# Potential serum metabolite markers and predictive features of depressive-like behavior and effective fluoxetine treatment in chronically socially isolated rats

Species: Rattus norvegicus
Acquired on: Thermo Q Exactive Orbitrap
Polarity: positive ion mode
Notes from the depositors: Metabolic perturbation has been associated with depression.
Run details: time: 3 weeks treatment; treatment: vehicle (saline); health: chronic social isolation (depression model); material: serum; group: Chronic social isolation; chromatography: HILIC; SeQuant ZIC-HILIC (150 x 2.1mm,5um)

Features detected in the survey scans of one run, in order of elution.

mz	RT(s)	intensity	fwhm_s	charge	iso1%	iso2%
182.9848	6	7.7e5	17	-	-	-
213.9825	6	1.7e5	17	-	-	-
138.9951	6	1.7e5	17	-	-	-
224.0112	6	1.3e5	14	-	-	-
154.9899	6	8.0e4	17	-	-	-
83.0678	6	7.9e4	17	-	-	-
83.0525	6	7.5e4	17	-	-	-
180.0216	6	6.9e4	17	-	-	-
215.9788	6	4.9e4	14	-	-	-
197.0005	6	4.4e4	17	-	-	-
225.9592	6	3.8e4	17	-	-	-
241.0013	6	3.4e4	17	-	-	-
201.9904	6	2.6e4	13	-	-	-
228.0070	6	2.1e4	13	-	-	-
110.0199	10	4.5e5	14	-	-	-
67.0417	10	1.1e5	17	-	-	-
180.9895	10	3.9e4	17	-	-	-
109.5214	10	3.0e4	17	-	-	-
230.9145	10	2.5e4	14	-	-	-
141.9579	10	2.5e4	24	-	-	-
60.0446	17	4.5e5	14	-	-	-
74.0964	17	3.3e5	18	-	-	-
64.0159	17	2.3e5	18	-	-	-
104.1069	21	9.0e5	18	-	-	-
151.0963	21	4.3e4	39	-	-	-
83.0527	24	6.3e4	18	-	-	-
88.0392	28	6.5e5	32	-	-	-
83.0685	28	7.1e4	14	-	-	-
340.3202	28	2.3e4	29	-	-	-
74.0964	31	3.3e5	21	-	-	-
81.0473	35	4.0e4	25	-	-	-
76.0393	35	3.0e4	18	-	-	-
83.0547	49	7.1e4	14	-	-	-
738.5997	52	1.7e6	10	-	-	-
706.6106	52	7.4e5	10	-	-	-
671.5735	56	1.6e6	10	1	46	-
315.1945	56	1.6e6	10	-	-	-
333.2049	56	1.3e6	10	-	-	-
165.0906	56	1.2e6	13	-	-	-
299.1996	56	1.1e6	10	-	-	-
351.2154	56	1.0e6	10	-	-	-
115.0540	56	9.3e5	10	-	-	-
133.1008	56	8.3e5	13	-	-	-
687.5682	56	8.2e5	10	-	-	-
135.1165	56	8.2e5	13	-	-	-
128.0617	56	7.6e5	13	-	-	-
121.1009	56	7.5e5	17	-	-	-
145.1008	56	6.9e5	20	-	-	-
337.2362	56	6.8e5	10	-	-	-
235.1685	56	5.7e5	13	-	-	-
149.0957	56	5.6e5	10	-	-	-
123.1165	56	5.4e5	10	-	-	-
152.0701	56	5.2e5	20	-	-	-
132.0805	56	4.8e5	13	-	-	-
233.1529	56	4.8e5	10	-	-	-
207.0566	56	4.7e5	13	-	-	-
109.1009	56	4.2e5	17	-	-	-
151.0750	56	2.8e5	10	-	-	-
137.0958	56	2.6e5	13	-	-	-
200.1641	56	2.3e5	13	-	-	-
282.2782	56	2.1e5	13	-	-	-
167.1062	56	1.8e5	13	-	-	-
116.0617	56	1.7e5	17	-	-	-
183.1012	59	1.3e6	13	1	13	-
386.2527	59	5.2e5	24	-	-	-
123.0802	59	3.5e5	13	-	-	-
171.1488	59	3.3e5	17	-	-	-
194.1172	59	2.3e5	23	-	-	-
219.1738	59	2.1e5	20	-	-	-
872.7672	59	2.0e5	17	-	-	-
353.2313	59	2.0e5	20	-	-	-
169.0855	59	1.7e5	20	-	-	-
251.1847	59	1.5e5	24	-	-	-
614.4829	59	1.3e5	20	-	-	-
209.1168	59	1.3e5	17	-	-	-
898.7811	59	1.2e5	23	-	-	-
171.1377	59	9.4e4	27	-	-	-
846.7503	59	8.7e4	17	-	-	-
182.9848	62	1.8e6	20	-	-	-
60.0445	62	1.7e6	13	-	-	-
344.2271	62	1.6e6	13	-	-	-
110.0198	62	1.4e6	20	-	-	-
283.1741	62	1.3e6	20	-	-	-
114.0911	62	1.2e6	13	-	-	-
61.0398	62	1.0e6	13	-	-	-
84.0572	62	9.7e5	23	-	-	-
179.1175	62	6.0e5	10	-	-	-
106.0649	62	5.0e5	13	-	-	-
627.5331	62	4.6e5	17	-	-	-
139.1114	62	4.1e5	17	-	-	-
226.1432	62	3.6e5	10	-	-	-
874.7817	62	2.8e5	17	1	59	-
128.1066	62	2.5e5	20	-	-	-
88.0755	62	2.5e5	69	-	-	-
170.1171	62	2.3e5	14	-	-	-
67.0417	62	2.2e5	27	-	-	-
180.1015	62	2.0e5	20	-	-	-
227.0811	62	1.9e5	24	-	-	-
101.0707	62	1.8e5	24	-	-	-
120.0806	62	1.8e5	20	-	-	-
